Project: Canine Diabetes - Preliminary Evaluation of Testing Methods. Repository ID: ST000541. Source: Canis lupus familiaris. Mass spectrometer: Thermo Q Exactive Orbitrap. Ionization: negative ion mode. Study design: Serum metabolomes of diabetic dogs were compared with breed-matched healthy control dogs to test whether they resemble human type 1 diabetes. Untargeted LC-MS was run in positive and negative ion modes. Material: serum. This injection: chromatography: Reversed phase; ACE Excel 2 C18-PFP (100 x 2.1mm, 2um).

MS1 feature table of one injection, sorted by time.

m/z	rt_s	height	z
164.9569	452	1.2e5	-
275.1154	452	7.4e4	-
234.9739	453	2.4e5	-
158.9786	453	1.5e5	-
242.9433	453	4.5e5	-
146.9386	453	3.1e5	-
245.9899	453	2.4e5	-
304.9140	453	1.1e5	-
310.9312	453	9.6e4	-
172.9408	454	8.7e4	-
401.1564	454	7.7e4	1
174.0560	454	5.3e5	-
157.0506	454	3.6e5	1
172.0980	454	1.2e5	-
169.0507	454	9.1e4	-
172.0406	454	8.7e4	-
144.0455	454	3.9e5	-
180.8996	454	9.0e4	-
190.9284	455	4.4e5	-
232.9144	455	9.0e4	-
290.0644	455	8.5e4	-
246.9916	455	6.8e5	1
248.9603	455	1.2e5	-
199.0594	455	7.3e4	-
131.0714	456	5.7e5	1
295.0911	456	2.8e5	1
285.0616	456	9.0e4	-
119.9470	456	7.6e4	-
170.0822	456	6.6e5	1
188.0928	456	6.6e5	1
156.0666	456	5.3e5	1
311.0740	456	3.0e5	-
245.1028	456	1.8e5	-
336.0591	456	8.6e4	1
259.9690	457	3.3e5	1
175.0248	457	1.6e5	-
264.0603	457	7.8e4	-
145.0507	457	3.0e5	1
152.0466	457	2.3e5	-
291.0541	457	2.3e5	-
122.0361	457	2.2e5	-
247.0275	457	1.6e5	-
259.1083	457	1.1e5	-
171.0412	457	1.0e5	-
118.9986	457	1.0e5	-
164.0466	457	9.3e4	-
134.0361	457	8.7e4	-
168.0417	457	7.7e4	-
432.1730	457	6.8e5	1
106.0409	457	3.4e5	-
301.0594	457	2.7e5	1
252.1067	457	1.3e5	-
140.0466	457	1.2e5	-
413.2096	457	1.2e5	1
155.0462	457	9.1e4	-
124.0517	457	8.9e4	-
180.0415	457	8.6e4	-
177.0408	457	8.6e4	-
500.1600	457	8.3e4	-
173.9947	457	7.8e4	-
166.0621	457	7.7e4	-
116.0503	457	4.3e5	-
655.2254	457	1.9e5	-
251.0181	457	1.9e5	2
242.0781	457	1.0e5	-
142.0662	457	9.2e4	-
159.0931	457	8.8e4	-
126.0309	457	8.1e4	-
215.0922	457	7.3e4	-
133.0143	457	4.7e5	-
649.2091	457	3.9e5	1
497.1416	457	3.5e5	1
180.9999	457	2.9e5	-
188.9864	457	2.7e5	-
201.0671	457	1.9e5	-
665.1820	457	1.8e5	1
494.1437	457	1.6e5	1
219.0776	457	1.5e5	-
278.1058	457	1.5e5	-
260.1031	457	1.3e5	-
74.0239	457	1.1e5	-
652.2290	457	1.1e5	1
202.7775	457	9.9e4	-
217.0617	457	9.7e4	-
210.9718	457	9.5e4	-
507.0975	457	9.5e4	-
203.3825	457	8.9e4	-
94.9804	457	8.0e4	-
348.1298	458	7.0e5	1
261.0410	458	6.9e5	1
220.9395	458	4.2e5	-
165.0192	458	4.1e5	1
175.0612	458	2.1e5	-
132.9951	458	2.0e5	-
279.0986	458	1.3e5	-
216.9811	458	2.0e5	-
875.2819	458	1.1e5	1
717.1972	458	8.5e4	1
656.2298	458	8.4e4	1
377.0299	458	7.7e4	-
339.0572	458	3.4e5	1
187.0612	458	1.5e5	-
323.0412	458	1.1e5	-
126.9051	458	1.0e5	-
117.0193	458	1.0e5	-
284.1249	458	3.2e5	1
225.0619	458	1.8e5	-
312.0725	459	6.3e5	1
238.0754	459	1.0e5	-
210.0883	459	8.7e4	-
259.1188	459	8.6e4	-
167.0349	459	7.6e4	-
231.0875	459	7.5e4	-
173.0930	459	3.6e5	1
130.0873	459	3.0e5	-
349.0124	459	1.4e5	1
401.0274	459	1.2e5	-
323.0118	459	1.1e5	-
329.0288	459	8.6e4	-
136.0403	459	7.9e4	-
238.0178	459	4.3e5	1
97.0040	459	1.8e5	-
202.0720	459	9.4e4	-
258.0982	459	8.8e4	-
215.0327	459	1.6e5	-
372.0933	459	1.9e5	1
161.0278	459	9.5e4	-
152.9785	460	2.0e5	-
269.0666	460	9.9e4	1
261.0072	461	1.0e5	-
286.0020	461	9.5e4	1
172.0405	461	3.9e5	1
317.9929	461	1.4e5	1
256.0226	461	5.0e5	1
190.0508	461	2.9e5	-
245.9937	461	1.6e5	-
226.0276	461	1.2e5	1
245.1028	461	8.8e4	-
291.0963	462	1.9e5	1
259.1084	462	4.2e5	1
146.9611	462	2.3e5	-
127.0401	462	1.3e5	-
138.0561	463	4.7e5	1
182.0459	463	2.7e5	-
184.0615	463	2.7e5	1
198.9362	463	9.0e4	-
250.0332	463	9.0e4	-
228.0515	463	7.8e4	-
178.9776	463	7.4e4	-
249.0880	464	1.5e5	1
172.0980	465	5.8e5	1
292.0861	465	1.9e5	1
212.0023	465	9.7e4	-
315.0962	465	1.2e5	1
348.1300	465	1.4e5	1
313.0863	466	8.2e4	-
127.0401	466	1.0e5	-
350.1277	467	8.0e4	1
252.0875	467	7.4e4	1
200.9862	468	2.0e5	1
154.0510	468	1.9e5	1
92.0250	468	1.4e5	-
235.0257	469	1.2e5	-
173.0931	469	4.4e5	1
130.0874	469	3.8e5	1
371.0981	469	3.6e5	1
92.0250	470	1.4e5	-
211.0611	470	4.2e5	1
327.0154	470	1.1e5	1
202.0721	470	2.2e5	1
201.0769	470	7.4e4	-
241.1193	471	7.8e4	-
199.0588	471	1.4e5	-
181.0483	471	8.8e4	-
132.0747	472	1.3e5	1
261.0073	472	1.0e5	1
234.9739	472	9.4e4	-
401.1087	472	9.3e4	1
92.9276	473	7.8e4	-
183.0662	473	1.5e5	-
239.1036	473	9.4e4	1
92.0250	474	1.3e5	-
425.1201	475	1.5e5	1
274.0332	475	1.2e5	1
137.0244	475	4.7e5	1
341.0875	475	1.6e5	1
297.0614	475	1.2e5	1
243.1712	476	1.8e5	1
92.0250	476	1.3e5	-
171.0664	476	7.8e4	-
127.0765	477	8.4e4	-
261.0072	477	2.5e5	-
263.1036	477	1.7e5	1
242.9966	478	1.6e5	1
186.0560	478	1.4e5	-
245.1293	478	8.8e4	-
222.0262	479	4.1e5	1
230.9965	479	1.9e5	1
261.0878	479	6.4e5	1
216.0487	479	7.3e4	-
